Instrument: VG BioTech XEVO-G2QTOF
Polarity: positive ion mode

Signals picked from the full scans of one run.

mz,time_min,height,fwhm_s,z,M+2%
354.408,11.16,2.0e2,17,-,-
131.533,11.16,1.7e2,11,-,-
200.991,11.16,1.6e2,8,-,-
746.568,11.16,1.3e2,8,-,-
170.984,11.18,2.9e2,24,-,-
289.141,11.18,1.9e2,6,-,-
693.458,11.18,1.7e2,4,-,-
103.955,11.18,1.5e2,10,-,-
102.090,11.18,1.2e2,10,-,-
235.180,11.20,3.2e2,18,-,-
591.393,11.20,1.3e2,4,-,-
289.137,11.21,2.5e2,8,-,-
151.095,11.21,2.1e2,11,-,-
347.185,11.21,1.7e2,9,-,-
584.478,11.21,1.4e2,6,-,-
397.170,11.21,1.4e2,8,-,-
200.996,11.22,2.9e2,15,-,-
186.981,11.22,2.5e2,11,-,-
240.159,11.24,2.5e2,12,-,-
129.110,11.24,1.6e2,8,-,-
517.356,11.24,1.6e2,7,-,-
282.906,11.24,1.6e2,9,-,-
335.194,11.24,1.4e2,21,-,-
279.234,11.24,1.3e2,12,-,-
228.198,11.25,1.1e2,6,-,-
202.181,11.26,2.8e2,7,-,-
223.988,11.26,2.1e2,6,-,-
112.519,11.26,1.2e2,9,-,-
565.142,11.29,1.9e2,5,-,-
181.992,11.29,1.2e2,6,-,-
186.977,11.31,1.9e2,6,-,-
599.413,11.31,1.6e2,6,-,-
90.009,11.31,1.5e2,9,-,-
111.092,11.31,1.3e2,9,-,-
170.100,11.31,1.2e2,4,-,-
170.094,11.32,2.8e2,6,-,-
349.175,11.32,2.3e2,16,-,-
422.316,11.32,2.2e2,7,-,-
102.075,11.32,1.6e2,18,-,-
199.181,11.32,1.6e2,7,-,-
